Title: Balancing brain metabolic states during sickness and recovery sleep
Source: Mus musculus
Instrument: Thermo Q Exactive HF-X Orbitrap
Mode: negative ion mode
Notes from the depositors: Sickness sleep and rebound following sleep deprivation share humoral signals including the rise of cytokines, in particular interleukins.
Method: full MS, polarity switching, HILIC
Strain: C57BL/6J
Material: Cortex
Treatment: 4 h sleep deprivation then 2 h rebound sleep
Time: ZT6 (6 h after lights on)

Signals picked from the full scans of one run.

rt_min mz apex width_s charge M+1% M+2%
7.01 196.065 2.6e6 7 1 6 -
7.01 210.932 1.8e6 18 - - -
7.01 294.993 1.6e6 21 - - -
7.01 215.033 1.0e6 19 - - -
7.01 130.957 8.4e5 11 - - -
7.01 70.946 6.3e5 11 - - -
7.01 132.868 5.8e5 28 - - -
7.01 178.054 5.5e5 25 - - -
7.01 134.865 3.8e5 24 - - -
7.03 129.092 2.1e6 6 - - -
7.03 89.024 1.7e6 18 - - -
7.03 226.012 1.4e6 16 1 7 38
7.03 252.066 1.1e6 12 - - -
7.03 145.014 9.4e5 87 1 10 -
7.03 99.009 8.6e5 50 - - -
7.03 134.895 7.8e5 25 - - -
7.03 269.055 6.9e5 8 - - -
7.03 112.988 6.8e5 23 - - -
7.03 132.030 4.3e5 9 - - -
7.03 217.030 3.7e5 16 - - -
7.03 293.997 3.3e5 24 - - -
7.03 136.892 3.3e5 21 - - -
7.03 252.942 3.1e5 15 - - -
7.03 139.016 3.1e5 8 - - -
7.03 161.009 3.1e5 26 - - -
7.05 76.970 8.3e5 8 - - -
7.05 192.088 6.9e5 12 - - -
7.05 156.946 5.0e5 40 - - -
7.05 158.046 3.7e5 11 - - -
7.08 138.020 3.9e6 8 - - -
7.10 143.108 3.2e6 10 - - -
7.14 174.957 1.7e6 9 - - -
7.14 117.075 3.8e5 10 - - -
7.16 129.092 2.4e6 8 - - -
7.16 171.139 1.7e6 76 - - -
7.16 76.970 8.3e5 7 - - -
7.16 336.898 3.2e5 76 - - -
7.18 101.061 4.6e6 14 - - -
7.18 138.020 3.8e6 15 - - -
7.18 87.045 3.4e6 26 - - -
7.18 95.980 9.9e5 5 - - -
7.18 152.996 4.7e5 3 - - -
7.20 73.029 2.2e6 27 - - -
7.20 172.958 1.3e6 25 - - -
7.20 333.096 1.0e6 9 1 12 -
7.20 123.902 5.0e5 54 - - -
7.22 151.061 1.8e6 10 1 5 3
7.22 209.030 9.4e5 6 - - -
7.22 106.041 8.9e5 5 - - -
7.22 76.970 8.3e5 7 - - -
7.22 96.977 7.2e5 108 - - -
7.24 157.123 4.6e6 27 - - -
7.24 135.030 3.4e6 5 - - -
7.24 219.175 3.0e6 21 - - -
7.24 111.020 9.1e5 8 - - -
7.24 152.996 8.3e5 7 - - -
7.25 143.108 3.3e6 14 - - -
7.25 129.092 2.4e6 8 - - -
7.25 287.052 1.3e6 9 1 9 -
7.29 165.041 9.9e5 70 - - -
7.29 139.984 8.2e5 5 - - -
7.31 95.980 1.0e6 14 - - -
7.31 76.970 7.9e5 6 - - -
7.33 120.070 3.3e6 6 - - -
7.33 147.030 3.2e6 21 - - -
7.35 156.946 5.2e5 12 - - -
7.37 115.076 4.6e6 6 - - -
7.37 129.092 2.4e6 7 - - -
7.37 139.984 1.1e6 7 - - -
7.39 76.970 8.6e5 24 - - -
7.40 165.019 3.4e6 7 1 8 -
7.40 143.108 3.2e6 14 - - -
7.40 102.056 7.2e5 12 - - -
7.40 123.045 6.7e5 11 1 9 -
7.42 147.030 3.7e6 7 - - -
7.42 211.001 3.1e6 9 1 5 2
7.42 165.040 2.7e6 14 - - -
7.42 156.946 6.7e5 7 - - -
7.46 129.092 2.5e6 6 - - -
7.54 147.030 4.3e6 6 - - -
7.54 138.020 3.8e6 12 - - -
7.54 173.009 9.4e5 6 - - -
7.56 174.957 2.3e6 10 - - -
7.56 111.009 1.7e6 54 - - -
7.56 197.022 1.6e6 9 1 4 -
7.56 84.009 1.3e6 17 - - -
7.56 156.946 6.3e5 7 - - -
7.56 78.959 5.2e5 8 - - -
7.57 93.034 4.0e6 11 - - -
7.57 167.021 3.4e6 10 1 6 -
7.57 129.092 2.4e6 8 - - -
7.57 185.012 1.7e6 10 1 4 4
7.57 89.024 1.5e6 5 - - -
7.57 95.980 9.5e5 12 - - -
7.57 135.030 6.5e5 10 - - -
7.59 157.123 4.5e6 14 - - -
7.59 101.061 4.4e6 16 - - -
7.59 282.084 2.6e6 10 1 11 -
7.59 102.056 7.8e5 14 - - -
7.59 94.990 4.5e5 17 - - -
